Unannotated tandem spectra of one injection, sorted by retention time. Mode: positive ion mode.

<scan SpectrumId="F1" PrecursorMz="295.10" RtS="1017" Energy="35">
<mz>99.069 133.048 162.931 164.922 174.881 181.006 188.810 192.153 203.126 208.976 217.022 220.862 225.190 229.162 231.159 234.860 236.964 241.185 246.239 247.078 249.126 250.133 250.991 258.065 259.178 265.018 267.075 277.122 286.149</mz>
<ab>2 3 4 6 3 7 6 4 6 5 10 6 3 3 28 51 5 13 6 12 22 3 9 3 73 14 23 100 17</ab>
</scan>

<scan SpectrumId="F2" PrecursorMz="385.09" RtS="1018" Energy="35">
<mz>223.115 258.994 264.900 276.998 294.893 306.842 324.309 324.987 331.075 336.950 349.026 367.036</mz>
<ab>8 8 11 42 85 8 4 63 5 6 44 100</ab>
</scan>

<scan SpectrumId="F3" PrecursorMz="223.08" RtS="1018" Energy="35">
<mz>80.899 96.936 134.927 139.060 149.021 156.106 156.890 158.975 163.014 165.093 169.100 174.985 176.883 179.050 180.985 187.012 193.073 195.130 205.002 207.158</mz>
<ab>6 5 2 5 5 2 3 7 3 5 5 3 40 3 6 26 9 8 100 3</ab>
</scan>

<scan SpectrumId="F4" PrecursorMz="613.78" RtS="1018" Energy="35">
<mz>240.300 288.848 452.365 515.080</mz>
<ab>18 56 56 100</ab>
</scan>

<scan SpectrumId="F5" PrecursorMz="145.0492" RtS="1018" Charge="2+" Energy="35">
<mz>84.923 98.870 126.901</mz>
<ab>6 18 100</ab>
</scan>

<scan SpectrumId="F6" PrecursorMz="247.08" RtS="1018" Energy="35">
<mz>114.927 127.019 138.971 145.025 150.992 162.838 165.208 169.027 180.933 182.969 193.010 201.048 210.992 228.989</mz>
<ab>6 3 4 6 4 8 4 62 12 3 10 5 22 100</ab>
</scan>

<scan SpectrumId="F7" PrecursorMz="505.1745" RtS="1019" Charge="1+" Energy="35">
<mz>241.075 289.246 306.811 325.081 343.275 385.059 393.161 443.195 459.153 469.062 477.993 486.141 486.935 488.144 492.730</mz>
<ab>3 17 6 58 11 4 4 4 11 23 18 36 100 8 20</ab>
</scan>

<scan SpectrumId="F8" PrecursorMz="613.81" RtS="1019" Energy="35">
<mz>227.000 442.649 443.328 493.286</mz>
<ab>62 31 100 49</ab>
</scan>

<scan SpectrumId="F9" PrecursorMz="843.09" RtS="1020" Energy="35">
<mz>257.515</mz>
<ab>100</ab>
</scan>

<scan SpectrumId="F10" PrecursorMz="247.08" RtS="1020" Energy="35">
<mz>114.921 138.924 145.007 150.992 157.012 162.818 168.991 180.937 182.998 186.989 192.904 199.066 201.006 211.046 219.032 229.134</mz>
<ab>6 4 5 4 3 4 60 10 2 3 5 3 10 19 4 100</ab>
</scan>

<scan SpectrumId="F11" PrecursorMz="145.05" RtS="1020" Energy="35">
<mz>96.869 98.948 126.968</mz>
<ab>2 16 100</ab>
</scan>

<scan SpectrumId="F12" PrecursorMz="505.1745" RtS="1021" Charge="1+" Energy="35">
<mz>205.924 259.038 279.136 288.894 305.891 324.965 434.226 442.381 469.902 473.190 486.907 487.848</mz>
<ab>9 7 5 9 4 100 5 4 11 4 82 7</ab>
</scan>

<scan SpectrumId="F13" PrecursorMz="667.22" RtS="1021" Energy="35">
<mz>218.904 305.802 371.033 458.342 569.144 631.140 649.261</mz>
<ab>100 43 23 34 48 23 78</ab>
</scan>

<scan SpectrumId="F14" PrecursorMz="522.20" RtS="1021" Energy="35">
<mz>197.982 210.053 218.256 324.868 343.107 432.676 440.157 476.720 478.691 486.669 504.322 505.196</mz>
<ab>13 5 4 11 4 6 11 25 8 56 100 2</ab>
</scan>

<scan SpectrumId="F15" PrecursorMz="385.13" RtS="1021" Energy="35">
<mz>222.817 259.047 265.039 276.979 294.970 307.030 318.941 325.033 330.972 337.043 349.076 367.089</mz>
<ab>6 8 5 42 78 7 5 68 5 10 42 100</ab>
</scan>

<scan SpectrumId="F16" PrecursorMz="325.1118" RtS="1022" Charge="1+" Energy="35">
<mz>127.064 146.042 163.027 163.937 181.967 193.825 215.045 218.222 259.829 269.251 270.268 272.033 280.246 290.080 291.011 308.150</mz>
<ab>4 3 7 8 3 6 2 3 14 100 12 16 12 56 2 47</ab>
</scan>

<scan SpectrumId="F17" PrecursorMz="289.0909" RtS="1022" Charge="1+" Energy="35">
<mz>108.984 126.906 144.918 157.109 162.853 168.954 172.957 181.120 183.096 192.998 199.060 204.991 207.780 210.931 215.047 223.073 225.078 229.159 235.085 241.065 242.935 253.077 261.085 271.011 280.071</mz>
<ab>4 22 8 2 7 6 2 3 3 4 7 2 4 6 3 9 4 4 4 7 16 31 6 100 10</ab>
</scan>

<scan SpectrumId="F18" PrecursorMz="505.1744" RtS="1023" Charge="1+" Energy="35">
<mz>229.046 245.052 258.924 267.985 271.913 299.201 307.299 324.897 325.904 333.925 336.375 338.949 342.403 343.105 360.340 368.949 405.274 411.463 415.171 416.447 421.175 434.243 451.402 469.034 475.454 486.156 487.123 488.204</mz>
<ab>7 12 13 11 20 8 5 100 13 20 9 9 28 29 7 7 9 6 15 4 27 22 20 32 18 43 67 19</ab>
</scan>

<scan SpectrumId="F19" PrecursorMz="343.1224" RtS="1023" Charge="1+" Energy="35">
<mz>108.051 140.121 175.088 198.194 216.880 219.052 223.199 225.260 226.071 227.060 235.120 237.120 238.206 247.203 251.047 253.232 259.047 260.032 281.145 282.853 288.945 297.196 299.135 301.276 306.112 307.009 308.262 312.222 315.159 324.222 325.144</mz>
<ab>2 6 8 4 7 4 16 6 10 4 4 6 5 3 5 7 4 4 6 3 5 39 7 7 13 31 4 4 15 61 100</ab>
</scan>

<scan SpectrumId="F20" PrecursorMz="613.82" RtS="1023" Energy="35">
<mz>383.273 523.212 559.584 576.990 595.689</mz>
<ab>72 100 57 87 92</ab>
</scan>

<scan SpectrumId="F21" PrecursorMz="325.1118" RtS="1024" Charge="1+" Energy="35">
<mz>127.010 144.950 145.874 163.936 217.994 229.973 242.006 247.071 248.159 254.105 259.233 259.904 268.257 269.156 270.193 271.946 280.144 289.345 289.985 290.989 296.002 308.038 317.033</mz>
<ab>5 5 6 9 2 3 3 3 2 9 6 18 7 34 6 39 4 40 100 3 4 30 4</ab>
</scan>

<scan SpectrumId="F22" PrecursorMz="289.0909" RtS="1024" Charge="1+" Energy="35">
<mz>96.986 108.965 111.109 114.910 116.899 126.949 144.924 151.061 152.851 163.029 169.063 171.162 173.020 180.975 183.050 187.090 193.121 199.044 200.154 207.057 208.169 211.067 213.130 223.096 225.116 228.947 235.133 241.078 242.988 245.118 253.086 259.157 261.058 271.039 280.014</mz>
<ab>3 4 3 2 3 24 13 3 2 5 9 2 5 7 3 3 3 6 2 6 2 9 2 11 6 9 9 7 11 3 41 4 5 100 15</ab>
</scan>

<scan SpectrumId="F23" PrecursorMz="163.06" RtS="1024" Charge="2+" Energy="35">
<mz>84.892 96.969 102.825 114.939 116.993 126.943 134.920 144.879</mz>
<ab>3 5 4 11 79 12 21 100</ab>
</scan>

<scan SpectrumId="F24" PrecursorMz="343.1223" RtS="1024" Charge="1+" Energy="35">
<mz>181.049 192.959 199.014 217.067 229.109 234.909 252.972 258.945 260.102 271.046 276.994 283.293 289.047 295.042 297.167 306.899 324.322 325.062 325.994</mz>
<ab>7 2 7 5 6 3 5 11 2 11 2 3 17 3 2 12 14 100 14</ab>
</scan>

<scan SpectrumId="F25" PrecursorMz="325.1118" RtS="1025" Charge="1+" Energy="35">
<mz>127.070 145.084 146.828 159.041 162.977 164.832 175.030 196.908 201.131 203.155 214.820 219.147 225.128 227.124 228.868 230.838 237.128 244.909 249.088 251.134 253.030 254.948 263.131 268.918 270.161 271.183 273.155 278.887 280.029 281.022 285.063 289.067 291.047 296.852 298.978 309.124</mz>
<ab>3 13 5 6 8 8 9 6 3 4 6 9 5 8 16 7 6 5 11 5 5 13 3 8 26 21 25 6 4 17 5 8 66 11 22 100</ab>
</scan>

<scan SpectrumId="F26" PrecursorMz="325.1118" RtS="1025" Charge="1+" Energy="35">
<mz>126.926 127.997 136.021 144.954 145.935 163.979 181.897 213.169 218.024 229.052 236.189 241.843 248.038 254.036 258.143 259.116 259.768 268.206 269.209 270.234 271.960 280.257 290.061 308.074</mz>
<ab>3 5 3 8 4 13 2 4 5 2 2 2 3 9 6 6 12 10 57 4 25 2 100 26</ab>
</scan>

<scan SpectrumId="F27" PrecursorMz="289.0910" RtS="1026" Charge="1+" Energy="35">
<mz>96.986 110.993 116.921 126.952 128.872 144.960 157.109 162.992 168.920 172.948 174.933 181.134 183.108 186.814 188.780 191.056 193.151 198.863 200.095 200.972 207.069 210.992 214.997 217.094 222.995 225.106 228.989 235.066 241.067 243.047 247.148 253.057 259.083 261.096 271.066 280.111</mz>
<ab>6 2 5 28 4 17 5 9 6 3 2 3 5 5 3 4 6 9 4 2 6 9 3 4 23 9 13 8 8 16 5 37 3 5 100 4</ab>
</scan>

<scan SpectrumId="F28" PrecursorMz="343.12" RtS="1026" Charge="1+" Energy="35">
<mz>162.931 163.797 181.178 198.819 210.847 216.915 229.023 252.958 258.991 261.014 270.892 276.965 279.032 288.942 290.008 294.915 301.113 306.969 307.927 324.375 325.016 325.921</mz>
<ab>6 2 3 6 3 3 7 10 8 2 12 2 3 29 9 3 3 25 2 24 100 13</ab>
</scan>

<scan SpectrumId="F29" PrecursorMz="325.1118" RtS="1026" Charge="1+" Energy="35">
<mz>133.107 138.841 144.925 164.036 164.980 194.887 203.246 207.107 213.074 215.068 218.761 220.975 223.130 231.117 233.109 239.090 243.044 249.199 250.940 252.987 254.884 258.851 261.113 263.165 270.181 271.097 273.074 281.247 285.047 289.088 290.865 297.269 299.306 309.169</mz>
<ab>3 7 5 3 9 7 2 4 6 3 9 2 5 2 5 3 10 8 11 6 9 2 19 8 15 3 38 16 5 26 100 3 5 85</ab>
</scan>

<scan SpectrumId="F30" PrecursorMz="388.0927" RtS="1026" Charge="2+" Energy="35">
<mz>115.020 126.692 135.886 174.251 193.237 197.930 225.817 228.225 238.304 239.356 263.229 268.262 273.946 297.318 297.965 305.442 314.388 322.295 327.924 339.767 342.295 343.666 346.362 347.270 350.188 352.182 355.087 359.508 360.272 369.202 370.117 371.383 373.196 375.939 379.283 414.736</mz>
<ab>8 5 10 15 5 7 14 5 5 9 6 3 22 28 10 6 20 4 23 10 5 5 13 3 7 18 3 13 4 18 100 7 5 7 99 3</ab>
</scan>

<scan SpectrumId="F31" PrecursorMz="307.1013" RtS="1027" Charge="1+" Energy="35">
<mz>116.963 126.974 145.032 162.925 181.072 199.034 204.059 211.019 217.097 223.020 225.007 229.080 240.941 242.992 252.956 258.983 260.973 271.089 278.329 279.040 289.135</mz>
<ab>3 8 13 14 4 6 6 4 3 3 5 10 13 10 7 6 17 35 2 4 100</ab>
</scan>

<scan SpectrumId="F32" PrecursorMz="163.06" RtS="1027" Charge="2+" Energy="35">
<mz>84.862 96.892 102.845 114.875 116.898 126.861 134.926 144.848</mz>
<ab>4 4 3 7 85 15 26 100</ab>
</scan>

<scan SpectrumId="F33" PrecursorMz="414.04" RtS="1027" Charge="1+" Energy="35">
<mz>294.027 324.044 354.040 365.931 377.997 395.973</mz>
<ab>15 100 2 2 3 18</ab>
</scan>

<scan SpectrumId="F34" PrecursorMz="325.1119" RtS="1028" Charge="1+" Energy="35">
<mz>127.115 147.151 152.929 163.921 164.977 174.948 176.919 179.046 183.145 199.089 207.006 215.066 217.093 219.068 220.948 223.193 228.051 229.008 231.106 232.892 235.010 237.139 243.000 251.169 254.976 258.939 261.216 263.189 268.164 270.312 271.063 273.016 289.334 291.078 297.309 309.034</mz>
<ab>3 7 11 8 24 13 6 3 11 3 14 12 2 17 6 4 3 16 4 11 6 19 7 5 9 14 18 6 7 12 10 23 12 97 7 100</ab>
</scan>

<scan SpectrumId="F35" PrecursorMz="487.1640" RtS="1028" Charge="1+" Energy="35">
<mz>162.843 182.134 252.799 253.915 259.122 259.893 262.197 266.176 271.263 272.083 281.273 288.841 289.976 324.974 326.036 343.424 361.217 362.154 370.082 398.066 398.682 409.474 422.472 441.517 452.291 458.910 470.276</mz>
<ab>12 8 4 3 4 2 2 7 3 3 4 22 41 71 100 5 8 13 5 39 8 6 4 6 15 2 8</ab>
</scan>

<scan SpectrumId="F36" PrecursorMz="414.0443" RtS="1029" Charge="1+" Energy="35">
<mz>294.110 306.171 323.993 354.115 365.940 377.977 395.927</mz>
<ab>17 2 100 2 3 3 18</ab>
</scan>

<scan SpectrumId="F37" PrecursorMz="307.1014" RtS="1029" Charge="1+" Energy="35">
<mz>116.905 126.951 144.979 162.956 180.925 199.046 203.124 204.070 205.051 207.079 211.049 216.977 222.991 225.008 228.978 241.118 243.037 247.134 253.114 258.898 260.984 271.032 277.156 279.039 288.968</mz>
<ab>4 6 10 11 2 5 2 3 2 2 3 4 4 4 10 8 7 4 6 4 15 37 2 6 100</ab>
</scan>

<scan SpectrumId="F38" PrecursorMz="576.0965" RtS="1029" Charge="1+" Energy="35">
<mz>203.880 261.159 275.952 294.150 306.166 311.847 339.383 365.847 396.047 414.027 437.474 438.165 443.189 444.146 456.111 457.417 485.973 516.057 527.880 539.220 539.971 543.525 557.814 558.519</mz>
<ab>5 7 3 11 8 6 8 6 64 32 20 3 7 6 21 3 100 6 12 23 9 4 56 3</ab>
</scan>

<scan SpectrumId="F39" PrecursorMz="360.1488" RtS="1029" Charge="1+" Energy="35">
<mz>162.825 180.042 198.038 288.827 306.800 324.882 332.319 342.080 342.933</mz>
<ab>5 3 3 7 4 100 5 21 4</ab>
</scan>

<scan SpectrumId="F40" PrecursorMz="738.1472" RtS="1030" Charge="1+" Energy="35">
<mz>251.933 305.883 377.889 395.954 437.965 456.048 485.991 516.039 517.692 527.219 539.258 558.091 576.008 588.994 592.003 618.354 648.214 654.781 677.377 677.999 720.371</mz>
<ab>12 42 10 68 7 34 100 68 9 31 5 82 41 14 18 20 74 7 14 7 7</ab>
</scan>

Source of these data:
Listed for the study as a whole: food metagenome, blank sample
Mass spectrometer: LTQ-FT (Thermo Fisher Scientific)
Sample: food: Honey; organism: food metagenome
Data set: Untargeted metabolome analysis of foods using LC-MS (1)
